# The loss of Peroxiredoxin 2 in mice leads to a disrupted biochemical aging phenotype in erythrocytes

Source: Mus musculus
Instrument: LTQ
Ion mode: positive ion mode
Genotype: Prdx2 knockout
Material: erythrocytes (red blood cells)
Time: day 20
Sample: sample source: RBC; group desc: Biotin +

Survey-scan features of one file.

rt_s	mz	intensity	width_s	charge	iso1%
306	515.7	2.8e4	4	-	-
306	564.4	2.1e4	2	-	-
306	599.4	2.0e4	3	-	-
306	582.2	1.5e4	3	-	-
306	732.3	1.1e4	5	-	-
306	235.1	4.6e4	4	-	-
306	338.1	4.6e4	4	-	-
306	619.5	2.7e4	3	-	-
306	555.5	2.5e4	4	-	-
306	832.0	2.5e4	3	-	-
306	575.4	2.5e4	4	-	-
306	570.3	2.4e4	3	-	-
306	734.4	2.2e4	4	-	-
306	162.2	1.7e4	5	-	-
306	584.9	1.4e4	5	-	-
306	726.7	1.2e4	8	-	-
306	744.5	9.4e3	3	-	-
307	330.1	8.0e4	2	-	-
307	310.1	4.4e4	2	-	-
307	227.2	3.7e4	13	-	-
307	796.4	3.7e4	2	1	70
307	782.6	2.9e4	3	-	-
307	250.2	2.5e4	6	-	-
307	664.6	2.4e4	4	-	-
307	816.8	2.2e4	4	-	-
307	745.5	1.5e4	4	-	-
307	507.6	1.4e4	3	-	-
307	424.3	4.9e4	3	-	-
307	436.1	4.9e4	6	-	-
307	309.3	3.9e4	5	-	-
307	256.1	3.6e4	18	-	-
307	702.3	3.1e4	5	-	-
307	393.2	3.0e4	5	-	-
307	593.6	2.9e4	2	1	52
307	855.5	2.3e4	3	-	-
307	457.3	2.3e4	3	-	-
307	579.6	2.1e4	3	-	-
307	768.5	2.0e4	3	-	-
307	552.8	1.7e4	3	-	-
307	536.0	1.5e4	3	-	-
307	551.3	1.3e4	5	-	-
307	651.7	1.2e4	4	-	-
307	530.2	1.1e4	2	-	-
308	165.0	7.2e4	34	-	-
308	312.4	4.1e4	2	-	-
308	836.1	3.6e4	5	1	64
308	859.3	3.0e4	4	-	-
308	444.3	2.1e4	14	-	-
308	707.5	2.1e4	3	-	-
308	404.3	2.0e4	3	-	-
308	620.5	2.0e4	5	-	-
308	588.5	1.2e4	3	-	-
308	834.7	6.6e4	4	-	-
308	414.3	4.4e4	6	-	-
308	827.0	3.7e4	2	-	-
308	658.2	3.3e4	6	1	64
308	825.5	3.0e4	2	-	-
308	452.5	2.1e4	2	-	-
308	576.2	1.7e4	4	-	-
308	481.5	1.2e4	5	-	-
308	818.4	1.0e4	4	-	-
308	505.3	6.6e4	2	1	33
308	679.3	5.7e4	2	-	-
308	778.3	5.5e4	2	-	-
308	661.8	5.2e4	2	-	-
308	533.3	4.9e4	3	-	-
308	656.9	4.9e4	3	-	-
308	680.4	4.7e4	1	-	-
308	453.5	4.2e4	2	-	-
308	748.2	4.2e4	2	-	-
308	257.2	4.0e4	5	-	-
308	305.2	3.9e4	2	-	-
308	775.7	3.4e4	2	-	-
308	276.0	3.3e4	3	-	-
308	307.2	3.3e4	4	-	-
308	776.4	3.3e4	2	1	43
308	656.2	2.6e4	3	-	-
308	610.0	2.5e4	2	-	-
308	729.0	2.1e4	3	-	-
308	627.4	1.9e4	3	-	-
308	577.5	1.9e4	5	-	-
308	502.1	1.8e4	5	-	-
308	592.5	1.7e4	4	-	-
308	266.2	1.5e4	5	-	-
308	595.8	1.5e4	4	-	-
308	743.3	1.3e4	4	-	-
308	496.2	1.2e4	4	-	-
308	485.2	1.1e4	3	-	-
309	306.1	6.6e4	3	-	-
309	442.3	6.5e4	4	1	33
309	388.4	6.1e4	3	-	-
309	477.9	6.0e4	6	1	45
309	258.0	5.7e4	3	-	-
309	369.3	4.6e4	7	-	-
309	342.2	2.9e4	4	-	-
309	222.2	2.3e4	8	-	-
309	314.2	2.3e4	13	-	-
309	366.3	2.2e4	9	-	-
309	780.4	1.9e4	3	-	-
309	557.2	1.8e4	8	-	-
309	615.2	1.5e4	2	-	-
309	521.3	1.4e4	2	-	-
309	525.5	1.4e4	3	-	-
309	542.5	7.0e4	2	-	-
309	363.2	6.1e4	3	-	-
309	718.4	5.9e4	2	-	-
309	409.3	5.9e4	4	-	-
309	364.1	5.4e4	2	-	-
309	407.4	3.2e4	10	-	-
309	526.5	2.9e4	2	-	-
309	238.4	2.9e4	3	-	-
309	806.6	2.3e4	4	-	-
309	578.4	1.5e4	4	-	-
309	706.3	1.4e4	4	-	-
310	329.3	7.8e4	4	-	-
310	292.1	7.6e4	2	-	-
310	434.8	6.9e4	2	-	-
310	750.3	5.3e4	3	-	-
310	320.3	5.2e4	2	-	-
310	450.1	4.3e4	5	-	-
310	701.9	4.2e4	2	-	-
310	243.2	4.2e4	3	-	-
310	504.4	4.0e4	3	-	-
310	332.1	3.8e4	3	-	-
310	571.4	3.4e4	3	-	-
310	694.0	3.1e4	2	-	-
310	765.5	2.4e4	2	-	-
310	480.2	1.9e4	4	-	-
310	532.2	1.7e4	2	-	-
310	674.6	1.4e4	10	-	-
310	600.8	1.3e4	2	-	-
310	505.2	6.8e4	2	-	-
310	676.6	6.7e4	2	-	-
310	289.1	6.0e4	2	-	-
310	784.5	5.9e4	5	-	-
310	541.8	5.4e4	2	-	-
310	381.2	5.4e4	3	-	-
310	259.2	5.0e4	4	-	-
310	288.1	4.4e4	2	-	-
310	270.1	4.2e4	2	-	-
310	616.3	3.9e4	2	-	-
310	287.2	3.8e4	2	-	-
310	365.1	3.4e4	4	-	-
310	540.0	3.4e4	2	-	-
310	621.6	2.7e4	4	-	-
310	553.3	1.7e4	4	-	-
310	716.3	1.6e4	5	-	-
310	531.2	1.2e4	2	-	-
310	351.3	6.4e4	3	-	-
310	350.3	6.4e4	2	-	-
310	754.4	5.7e4	2	1	52
310	638.7	4.0e4	1	-	-
310	688.2	3.3e4	5	-	-
310	518.3	3.0e4	3	-	-
310	540.5	2.2e4	7	-	-
310	515.9	2.0e4	5	-	-
310	611.0	2.0e4	2	-	-
310	490.3	1.8e4	3	-	-
310	603.9	1.5e4	3	-	-
310	633.4	1.4e4	3	-	-
311	744.4	3.6e4	3	-	-
311	318.2	2.9e4	10	-	-
311	562.3	1.2e4	3	-	-
311	477.3	7.1e4	2	-	-
311	472.2	4.9e4	5	1	42
311	797.2	1.5e4	2	-	-
311	832.2	4.7e4	2	-	-
311	677.4	3.4e4	5	-	-
311	712.8	2.7e4	2	-	-
311	799.3	2.3e4	5	-	-
311	690.4	1.8e4	2	-	-
312	764.2	8.0e4	5	1	56
312	214.2	5.9e4	3	-	-
312	458.1	5.1e4	1	-	-
312	457.2	4.1e4	3	-	-
312	463.5	3.7e4	3	-	-
312	904.1	3.7e4	4	-	-
312	491.9	2.6e4	4	-	-
312	666.5	2.6e4	4	-	-
312	843.6	2.5e4	5	-	-
312	708.0	2.5e4	1	-	-
312	882.3	2.3e4	2	-	-
312	637.2	2.2e4	2	-	-
312	735.5	2.2e4	8	-	-
312	231.6	2.0e4	2	-	-
312	520.3	1.9e4	11	-	-
312	820.1	1.4e4	3	-	-
312	339.1	7.1e4	3	-	-
312	775.9	6.7e4	2	-	-
312	644.2	6.3e4	2	-	-
312	837.9	5.2e4	2	-	-
312	772.4	4.5e4	4	-	-
312	723.8	4.0e4	3	-	-
312	684.5	3.4e4	1	-	-
312	468.0	3.4e4	1	-	-
312	623.5	2.5e4	2	-	-
312	507.5	1.7e4	2	-	-
312	691.2	1.6e4	6	-	-
313	466.2	5.7e4	3	1	44
313	427.6	5.6e4	2	-	-
